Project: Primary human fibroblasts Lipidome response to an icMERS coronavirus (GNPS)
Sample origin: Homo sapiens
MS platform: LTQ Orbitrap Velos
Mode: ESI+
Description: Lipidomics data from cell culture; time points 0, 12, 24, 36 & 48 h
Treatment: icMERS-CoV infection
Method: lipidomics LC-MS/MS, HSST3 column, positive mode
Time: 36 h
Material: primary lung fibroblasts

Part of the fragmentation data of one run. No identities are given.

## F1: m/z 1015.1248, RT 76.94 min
[
562.5980[7]
603.7249[7]
635.5147[6]
650.7204[6]
659.7301[17]
695.0496[9]
842.0497[8]
871.1152[7]
917.0277[11]
955.1600[30]
956.0239[6]
956.9913[7]
958.0300[8]
959.5210[5]
972.3434[5]
979.2604[14]
980.2241[10]
981.1274[12]
983.3264[5]
985.3287[6]
997.2419[100]
998.2355[83]
]

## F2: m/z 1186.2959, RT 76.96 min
[
549.5034[10]
635.7784[8]
676.6430[8]
732.2332[8]
896.0376[10]
951.3553[10]
965.3770[10]
1016.5029[8]
1025.4832[8]
1085.9398[12]
1097.4158[11]
1102.7860[9]
1127.1962[18]
1129.2169[10]
1131.0721[8]
1131.8406[13]
1137.0801[17]
1139.5662[8]
1143.4645[9]
1151.7209[7]
1169.3130[100]
1170.6262[8]
]

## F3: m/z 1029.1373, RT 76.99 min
[
969.1195[5]
1011.1091[30]
1012.2152[100]
]

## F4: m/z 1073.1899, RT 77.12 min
[
798.8409[5]
891.1274[7]
922.9463[5]
1013.9686[4]
1014.9760[11]
1037.0507[4]
1055.0751[25]
1056.2695[100]
]

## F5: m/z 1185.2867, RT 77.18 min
[
455.2170[7]
523.6967[19]
565.0341[13]
852.0038[9]
856.9009[12]
875.1273[9]
883.1840[8]
906.9962[9]
960.8676[10]
981.1208[8]
1009.8934[12]
1066.9677[9]
1083.0221[9]
1112.4353[11]
1125.1989[25]
1129.3365[9]
1142.1702[24]
1149.3992[9]
1150.4054[31]
1167.4489[100]
1168.3856[23]
1176.5515[13]
]

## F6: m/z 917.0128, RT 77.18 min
[
282.3151[7]
296.3304[15]
300.3252[55]
328.3564[5]
338.3772[19]
352.3927[30]
356.3877[100]
899.0009[15]
917.0129[71]
]

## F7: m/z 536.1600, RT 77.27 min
[
149.0444[39]
167.0550[11]
221.0836[9]
223.0630[10]
239.0943[6]
281.0505[59]
299.0610[100]
341.0170[9]
344.9755[11]
359.0277[15]
415.0354[57]
417.8562[6]
476.8689[14]
503.1057[12]
]

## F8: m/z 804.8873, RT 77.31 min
[
124.9996[4]
184.0728[100]
296.3317[4]
300.3254[11]
356.3874[6]
804.8934[15]
]

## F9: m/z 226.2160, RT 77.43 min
[
86.1210[42]
166.1824[40]
167.1926[100]
169.2172[4]
184.1650[8]
208.2258[38]
209.2004[17]
]

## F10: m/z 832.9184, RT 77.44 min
[
124.9993[6]
184.0727[100]
185.0768[9]
272.2943[7]
282.3150[5]
296.3306[7]
300.3250[44]
324.3622[6]
328.3571[11]
338.3770[68]
356.3875[8]
814.8979[8]
832.9258[36]
]

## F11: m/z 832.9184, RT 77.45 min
[
300.3427[100]
338.3759[12]
355.0868[11]
356.1567[8]
745.0344[4]
773.6478[6]
814.8732[12]
815.9214[13]
]

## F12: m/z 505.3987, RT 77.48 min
[
151.1844[5]
281.1383[9]
282.1626[8]
283.2856[9]
295.2592[5]
297.2293[4]
343.0147[6]
387.4109[4]
403.4914[5]
417.3333[15]
419.3611[5]
429.4313[10]
445.3832[12]
446.3690[6]
447.4587[16]
459.5042[9]
463.3009[6]
469.5728[7]
487.5455[100]
488.4946[25]
489.2536[6]
497.2809[12]
]

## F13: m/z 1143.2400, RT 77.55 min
[
639.4069[10]
696.5043[7]
742.8885[7]
779.9335[6]
783.8054[6]
874.2277[6]
891.7432[25]
901.2345[6]
920.7435[6]
925.3981[10]
977.2405[8]
1009.3840[7]
1030.4027[7]
1062.2316[9]
1069.3936[10]
1083.2449[13]
1084.1125[9]
1088.9943[7]
1108.5840[10]
1125.1489[47]
1126.4191[100]
1127.5466[8]
]

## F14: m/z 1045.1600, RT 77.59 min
[
91.9056[40]
98.9803[40]
106.8851[52]
181.8712[40]
184.0730[100]
224.0683[42]
298.2941[42]
355.9561[39]
399.7859[42]
567.2511[48]
704.3548[43]
809.5798[48]
]

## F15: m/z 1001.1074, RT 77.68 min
[
435.0384[9]
502.6983[7]
623.0543[6]
661.9395[8]
827.3025[13]
887.1901[6]
899.2023[7]
924.8705[15]
926.9288[8]
927.8077[13]
940.9471[45]
942.0071[11]
943.0812[11]
954.8202[8]
955.7584[9]
957.0737[14]
965.6161[7]
966.3831[12]
969.1342[9]
974.8242[7]
983.2096[100]
984.2577[75]
]

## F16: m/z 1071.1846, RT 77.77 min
[
1052.1667[4]
1053.2028[30]
1054.2391[100]
]

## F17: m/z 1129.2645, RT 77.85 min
[
319.3084[14]
371.9377[14]
429.2916[15]
525.3656[9]
756.0234[12]
797.1954[10]
826.8759[18]
834.5828[9]
860.6918[17]
867.9479[11]
1013.4380[13]
1016.5646[13]
1019.2869[15]
1035.3984[14]
1054.7556[26]
1069.1614[29]
1080.3937[14]
1083.8975[19]
1087.4348[12]
1097.4955[22]
1111.2642[100]
1112.2172[45]
]

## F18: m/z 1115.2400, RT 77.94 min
[
587.8169[11]
608.8925[10]
646.3661[13]
663.2103[21]
705.6948[12]
716.8757[10]
761.1687[10]
806.8683[15]
807.8196[10]
834.8615[10]
961.3833[14]
984.2554[10]
1016.0548[21]
1017.4084[34]
1028.1715[12]
1044.3292[17]
1056.1189[10]
1056.9409[19]
1080.0554[37]
1085.5653[20]
1097.3521[100]
1098.1881[30]
]

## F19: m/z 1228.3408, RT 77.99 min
[
654.9153[8]
762.9188[9]
909.8105[13]
913.1888[10]
922.7285[8]
1011.1121[10]
1097.2568[8]
1101.5225[8]
1102.6941[10]
1109.2314[17]
1144.5526[10]
1157.2527[9]
1169.1581[10]
1170.1462[24]
1171.4095[18]
1173.5356[8]
1183.8828[10]
1185.2233[16]
1197.2665[9]
1211.4773[100]
1212.3309[38]
1212.9788[8]
]

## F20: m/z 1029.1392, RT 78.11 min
[
693.8013[5]
944.6459[6]
967.2212[5]
970.8481[4]
983.3607[6]
993.9768[5]
1011.2402[38]
1012.3496[100]
]

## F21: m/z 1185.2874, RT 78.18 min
[
913.7294[4]
1045.2557[4]
1064.3949[6]
1097.0593[5]
1127.3241[4]
1167.4397[18]
1168.5385[100]
]

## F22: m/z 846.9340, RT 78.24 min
[
124.9996[5]
184.0728[100]
356.3874[8]
534.5964[8]
590.6577[14]
828.9233[6]
846.9348[50]
]

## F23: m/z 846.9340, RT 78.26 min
[
184.0749[63]
357.4244[45]
440.6944[6]
552.7555[6]
573.7014[7]
575.5701[10]
590.8171[31]
591.7935[14]
608.8613[10]
661.7504[36]
693.0590[9]
768.9694[6]
772.8486[7]
786.8649[16]
787.7971[21]
788.8062[12]
802.5697[10]
804.0710[11]
811.9672[8]
813.6914[9]
828.9757[74]
830.0135[100]
]

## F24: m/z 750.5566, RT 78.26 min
[
95.0854[7]
183.8883[7]
184.0727[100]
185.0758[21]
186.0781[11]
192.1846[6]
266.2834[10]
387.2897[43]
457.8328[7]
560.0063[7]
595.6548[19]
596.6564[31]
626.5864[10]
633.7048[12]
718.7942[7]
]

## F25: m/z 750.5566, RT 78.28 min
[
183.9833[7]
361.3495[13]
364.3579[60]
385.2019[5]
390.3977[46]
392.3319[27]
518.3491[6]
577.6776[5]
594.8866[15]
595.7972[74]
596.7927[100]
609.5645[16]
626.7328[12]
633.8586[10]
652.7772[5]
661.9493[9]
690.6132[12]
692.7621[6]
705.8646[5]
714.5872[7]
732.7711[58]
733.6453[20]
]

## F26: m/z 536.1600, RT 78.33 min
[
149.0445[52]
167.0550[15]
221.0836[11]
223.0629[11]
239.0941[7]
281.0505[61]
299.0611[100]
326.9645[5]
341.0170[8]
344.9753[21]
359.0278[16]
415.0355[49]
417.8558[11]
476.8690[12]
]

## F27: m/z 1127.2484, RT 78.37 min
[
434.6504[11]
439.3651[13]
592.3735[18]
760.5305[10]
855.0684[20]
879.7343[14]
940.2657[18]
957.4978[17]
963.1431[12]
1029.4423[15]
1030.1487[15]
1065.4823[31]
1067.2397[62]
1068.0842[24]
1069.2550[28]
1069.8823[11]
1071.2908[19]
1082.0767[14]
1084.3344[21]
1091.2740[23]
1109.4961[100]
1110.4401[42]
]

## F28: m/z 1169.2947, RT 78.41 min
[
335.9228[8]
370.1953[9]
508.4946[10]
654.6398[12]
679.7645[8]
873.0839[11]
889.2384[11]
898.0106[12]
903.1355[8]
1007.0559[8]
1013.9769[8]
1024.3004[7]
1039.6166[9]
1056.4142[7]
1082.0229[14]
1109.5466[70]
1126.5740[12]
1137.5079[8]
1139.1318[10]
1151.3420[100]
1152.3336[47]
1155.9550[9]
]

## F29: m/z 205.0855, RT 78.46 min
[
121.1273[16]
143.1092[8]
147.1605[14]
149.0808[74]
150.0791[4]
161.1581[8]
163.0806[13]
164.1342[20]
187.2025[100]
188.0017[15]
]

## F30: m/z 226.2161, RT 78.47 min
[
86.1159[34]
100.1324[24]
127.1625[4]
141.1041[19]
150.1476[13]
155.1723[5]
166.1304[53]
167.1571[100]
168.0656[6]
180.1644[5]
184.1845[4]
208.1905[31]
209.1874[12]
]

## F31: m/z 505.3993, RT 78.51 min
[
151.1432[7]
193.1549[5]
209.0686[8]
281.1191[7]
282.0020[6]
283.0591[14]
343.0748[5]
357.2521[5]
417.1817[6]
431.4014[7]
445.3918[21]
446.6881[6]
447.4029[10]
448.6689[5]
459.4761[9]
461.3362[8]
469.4276[6]
487.4644[100]
488.4417[21]
497.2043[8]
]

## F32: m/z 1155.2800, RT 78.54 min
[
525.7977[9]
543.7678[9]
573.6321[14]
677.9384[9]
687.4717[8]
748.0381[10]
774.9729[10]
828.1290[16]
882.8712[12]
903.1832[10]
929.4491[9]
998.4535[13]
1010.9792[13]
1076.2327[11]
1093.4128[15]
1094.5319[9]
1095.2212[20]
1097.2424[26]
1112.7430[9]
1137.5996[100]
1138.4023[64]
1147.5767[13]
]

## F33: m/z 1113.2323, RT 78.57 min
[
502.3330[11]
601.9727[14]
643.7548[12]
776.7057[13]
897.0027[13]
898.7812[15]
900.8776[15]
980.1267[14]
1004.0645[14]
1011.2577[23]
1016.5450[11]
1029.1614[21]
1037.6431[22]
1039.3644[29]
1052.0392[15]
1053.2185[85]
1080.0212[15]
1082.1786[16]
1085.4678[13]
1095.3480[100]
1096.0986[32]
1104.1361[40]
]

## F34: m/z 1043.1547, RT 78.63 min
[
265.1961[6]
357.1947[8]
619.4791[7]
635.8790[6]
673.7565[7]
692.9560[9]
761.8029[6]
787.8538[9]
828.0192[9]
906.6401[6]
919.0000[11]
927.8185[7]
972.9620[7]
981.0658[8]
982.9336[17]
984.1359[21]
988.2042[6]
1008.3956[12]
1025.0911[72]
1026.1484[100]
1034.1274[17]
1036.0026[9]
]

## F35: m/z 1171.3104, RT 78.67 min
[
610.3466[5]
731.7998[6]
790.7999[5]
809.8961[7]
824.1075[5]
837.8472[7]
875.1296[10]
886.2740[6]
919.6788[5]
954.1198[14]
957.0459[10]
1040.0371[9]
1111.3003[15]
1112.2019[10]
1113.1752[9]
1129.0167[8]
1133.9165[5]
1140.3434[5]
1153.3765[100]
1154.6498[33]
1155.6317[9]
1162.8881[14]
]

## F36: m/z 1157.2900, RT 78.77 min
[
512.4402[12]
567.9725[21]
703.2987[16]
749.8092[25]
806.5557[33]
823.5468[21]
837.7278[19]
869.8029[16]
927.5085[15]
970.2350[33]
1007.8546[12]
1039.2649[20]
1059.1915[16]
1067.3616[16]
1068.9911[18]
1100.2500[14]
1113.1362[27]
1114.1892[42]
1119.1869[33]
1139.2672[100]
1140.2759[47]
1141.4928[22]
]

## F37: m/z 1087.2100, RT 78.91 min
[
586.8171[13]
672.5496[13]
730.9464[20]
835.8375[14]
893.0564[17]
905.2135[26]
956.7705[14]
965.8163[15]
995.7971[16]
1001.9640[21]
1010.8893[22]
1026.9951[20]
1028.1331[37]
1029.0980[16]
1043.0945[19]
1044.3364[23]
1051.2963[28]
1053.5524[15]
1058.4349[21]
1069.1744[95]
1070.2590[100]
1077.7461[13]
]

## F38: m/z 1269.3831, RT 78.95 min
[
680.7327[14]
692.6537[14]
708.6985[21]
945.9563[12]
969.4720[11]
1024.3037[13]
1053.1257[18]
1062.6609[12]
1094.3790[12]
1108.4677[14]
1139.3894[12]
1143.1421[15]
1165.4955[21]
1182.1901[12]
1193.6564[11]
1207.4785[15]
1209.4399[42]
1210.1169[18]
1214.2402[19]
1238.1615[13]
1251.4142[49]
1252.4847[100]
]

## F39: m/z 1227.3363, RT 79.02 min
[
939.0985[6]
1140.1556[6]
1165.4181[4]
1209.4565[16]
1210.6315[100]
]

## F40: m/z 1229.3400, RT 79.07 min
[
95.0161[44]
95.8671[49]
114.0396[43]
140.8301[50]
155.1323[57]
162.9592[49]
195.8854[53]
207.8048[53]
333.2064[48]
366.8253[49]
382.9684[58]
484.8322[52]
491.5689[43]
671.2107[48]
777.2085[54]
831.0931[53]
1029.9298[49]
1159.6371[100]
1185.2479[95]
]

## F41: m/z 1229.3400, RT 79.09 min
[
606.6808[6]
695.8107[5]
793.5702[5]
797.8567[6]
812.9492[7]
883.9093[5]
894.9862[4]
993.8241[6]
1118.0859[5]
1144.7894[8]
1155.7164[12]
1162.0605[5]
1166.1371[5]
1169.0802[11]
1170.8969[6]
1194.5808[8]
1200.2313[11]
1211.6821[26]
1212.6161[100]
1215.2490[5]
1220.3346[8]
1227.3782[7]
]

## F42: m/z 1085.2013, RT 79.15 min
[
577.8251[9]
737.6843[9]
773.8922[9]
811.2686[8]
817.9669[11]
828.7848[8]
832.7843[12]
867.9193[13]
882.9697[8]
982.9503[11]
1008.0621[9]
1025.1317[45]
1029.1761[22]
1041.2551[13]
1048.5850[8]
1049.3644[11]
1050.0693[10]
1051.8356[11]
1056.1884[16]
1057.0391[8]
1067.1274[88]
1068.3088[100]
]

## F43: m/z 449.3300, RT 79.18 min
[
141.1480[30]
143.1420[5]
289.3607[22]
290.1585[48]
291.2680[56]
305.2590[7]
308.3060[11]
309.2442[22]
361.3173[8]
376.3022[5]
387.3941[8]
389.3274[19]
390.1046[7]
391.2879[18]
403.4742[6]
405.3775[5]
407.3093[6]
413.3613[12]
419.6571[7]
431.4553[100]
432.3378[12]
433.3012[18]
]

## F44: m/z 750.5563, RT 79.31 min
[
315.0588[5]
361.3224[17]
364.3558[43]
366.3480[5]
387.3894[29]
390.3637[60]
392.3810[6]
544.9650[6]
563.0579[5]
600.5566[7]
609.5754[16]
626.6644[16]
632.4836[5]
652.7657[9]
661.6830[6]
690.5455[14]
692.7761[15]
704.7983[6]
708.8268[7]
715.0941[8]
732.6355[100]
733.8303[13]
]

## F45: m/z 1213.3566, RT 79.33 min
[
458.7806[21]
513.2334[22]
580.4017[17]
705.7747[29]
740.8899[17]
783.9504[17]
831.6211[17]
833.7273[24]
865.0896[28]
876.0012[19]
969.5564[21]
1031.0297[17]
1051.9589[29]
1086.0005[25]
1152.4176[23]
1153.1049[20]
1165.2048[22]
1168.3542[37]
1177.2617[35]
1184.6381[37]
1195.3256[86]
1196.5081[100]
]

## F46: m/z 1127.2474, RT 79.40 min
[
541.5329[20]
660.0233[15]
778.8669[23]
783.9684[20]
867.0551[16]
868.9232[16]
923.0424[25]
978.2434[14]
990.4369[46]
996.0897[15]
1023.3010[29]
1039.3347[25]
1040.5531[14]
1067.0762[50]
1072.3063[19]
1075.6688[17]
1081.6029[20]
1087.7335[31]
1090.2897[20]
1109.2007[100]
1110.2045[49]
1110.9695[29]
]

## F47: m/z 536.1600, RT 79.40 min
[
149.0445[42]
167.0551[11]
221.0836[10]
223.0629[10]
239.0942[6]
281.0506[62]
299.0612[100]
341.0170[8]
344.9753[12]
359.0278[16]
415.0356[59]
417.8560[7]
476.8691[19]
503.1059[13]
]

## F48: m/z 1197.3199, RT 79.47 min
[
281.1605[11]
693.7858[11]
830.1265[9]
849.4833[10]
891.6357[10]
951.9396[10]
967.0052[11]
996.0475[11]
1065.5326[12]
1081.9069[11]
1083.3932[15]
1112.2433[14]
1117.5861[12]
1134.4807[18]
1136.1086[10]
1138.7516[10]
1139.5505[13]
1161.6588[32]
1163.8525[10]
1165.1721[11]
1179.2933[100]
1180.3746[32]
]

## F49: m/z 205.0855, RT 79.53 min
[
121.1382[4]
123.1638[6]
133.0964[9]
149.1810[100]
152.0270[7]
164.1285[15]
177.1178[19]
178.9239[4]
187.1606[33]
]

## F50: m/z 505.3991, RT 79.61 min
[
267.2389[37]
281.0789[62]
282.1331[47]
283.0970[89]
319.1975[22]
355.2913[22]
393.2865[38]
401.3026[29]
403.4581[44]
416.3123[29]
417.3472[74]
419.4533[32]
420.9660[22]
437.3014[20]
445.4585[100]
447.5162[20]
459.5227[19]
461.5279[34]
469.4005[44]
488.5397[100]
489.3493[33]
497.0899[34]
]

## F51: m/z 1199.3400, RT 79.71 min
[
565.5767[3]
592.9166[4]
627.4326[4]
686.7850[3]
815.7114[2]
866.1793[4]
900.1945[3]
905.8821[2]
916.9855[3]
937.7699[3]
954.6578[2]
1013.0537[4]
1079.7428[6]
1098.0144[4]
1135.3242[4]
1141.2383[5]
1163.3959[4]
1165.5277[5]
1171.8226[3]
1181.5140[17]
1182.5161[5]
1199.3451[100]
]

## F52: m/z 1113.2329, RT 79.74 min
[
268.2744[23]
572.6446[13]
609.5232[32]
771.8726[13]
814.2722[15]
818.7926[11]
924.1746[19]
925.0669[17]
968.9487[15]
998.0739[11]
1000.6936[13]
1014.1398[13]
1022.4974[18]
1025.2915[51]
1036.4524[11]
1053.3362[46]
1067.1053[12]
1070.6926[17]
1077.3647[25]
1078.1100[17]
1095.0424[100]
1096.3157[77]
]

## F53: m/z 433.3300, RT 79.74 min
[
98.9840[100]
208.9524[24]
210.9493[33]
212.9462[4]
320.9185[5]
322.9158[5]
]

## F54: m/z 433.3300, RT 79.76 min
[
127.1675[15]
149.1651[4]
209.0503[8]
211.0151[10]
275.1582[28]
289.1574[28]
293.2676[7]
307.2177[9]
319.0037[15]
320.9488[100]
321.9844[10]
322.9564[73]
323.9930[4]
345.1683[5]
373.4023[4]
375.3976[5]
415.4601[24]
416.3885[17]
]

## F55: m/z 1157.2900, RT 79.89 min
[
388.8781[17]
747.7623[16]
821.8140[17]
823.5568[33]
837.9099[30]
841.2449[18]
843.8025[19]
897.0123[36]
969.8916[19]
991.6840[18]
1047.3850[28]
1048.3379[20]
1064.7467[18]
1067.3671[19]
1071.2800[25]
1072.6572[24]
1085.2173[35]
1114.5353[16]
1123.1575[18]
1139.6564[100]
1141.2986[27]
1148.8326[35]
]

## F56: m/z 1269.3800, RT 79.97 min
[
1184.7682[4]
1251.5420[21]
1252.5060[100]
1269.3618[76]
]

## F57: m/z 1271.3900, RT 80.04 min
[
662.1085[5]
667.7937[8]
694.7861[6]
704.9521[4]
956.7107[4]
1139.2991[5]
1211.5839[10]
1219.8972[8]
1253.8007[17]
1254.5594[96]
1271.3800[100]
]

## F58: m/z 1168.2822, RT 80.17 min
[
279.2924[13]
587.6988[15]
628.7050[10]
857.3964[13]
891.6189[9]
923.6072[9]
928.9099[15]
952.1385[12]
955.0818[10]
1010.9227[12]
1054.7518[11]
1066.5835[10]
1068.4353[10]
1082.2207[35]
1082.8383[9]
1109.3875[13]
1125.1602[13]
1127.9354[21]
1134.3052[18]
1139.3364[12]
1151.4033[100]
1152.2025[37]
]

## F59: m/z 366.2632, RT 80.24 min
[
138.1542[7]
183.1815[7]
212.2296[6]
222.1331[6]
235.0984[6]
238.2582[11]
239.2167[25]
265.2099[10]
267.1887[11]
278.2247[7]
279.2128[8]
280.2367[7]
303.1816[9]
304.3015[10]
306.3445[31]
307.2874[26]
309.3204[7]
322.3734[13]
324.3626[7]
338.3681[12]
348.3293[100]
349.3251[46]
]

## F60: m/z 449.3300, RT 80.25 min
[
99.0641[7]
100.0917[7]
141.0985[40]
143.1657[12]
150.0794[7]
289.1756[35]
290.1661[61]
291.2565[58]
308.2568[13]
309.2556[15]
323.3221[7]
364.2469[5]
365.4045[5]
373.4278[10]
377.3304[6]
387.3199[6]
389.3607[15]
391.4202[13]
413.4968[10]
431.4034[100]
432.3892[15]
433.2208[18]
]

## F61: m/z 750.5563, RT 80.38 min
[
361.3491[14]
364.3201[54]
386.8485[11]
390.3977[75]
392.3938[19]
518.3209[10]
549.4435[7]
609.7192[14]
626.7794[21]
633.3989[9]
665.5714[14]
674.6721[10]
676.7008[11]
690.8138[17]
692.7657[17]
707.6523[14]
714.4548[8]
715.7080[10]
732.6179[100]
733.6782[36]
742.2552[8]
744.8718[6]
]

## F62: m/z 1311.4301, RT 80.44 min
[
842.0737[4]
997.8867[5]
1181.1678[4]
1223.1272[4]
1238.5731[5]
1251.3203[6]
1252.4122[6]
1272.8711[4]
1293.2473[7]
1294.5435[100]
1295.3691[6]
]

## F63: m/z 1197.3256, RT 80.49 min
[
491.2547[24]
533.5679[24]
555.4708[30]
557.6003[25]
689.6869[42]
771.7902[26]
824.0277[26]
854.9712[25]
857.2026[36]
877.6013[26]
908.1685[23]
1009.1444[29]
1019.4103[32]
1065.2587[24]
1066.2965[25]
1080.2294[35]
1081.0392[32]
1137.4792[31]
1153.6025[27]
1163.4709[62]
1179.6510[100]
1180.3484[58]
]
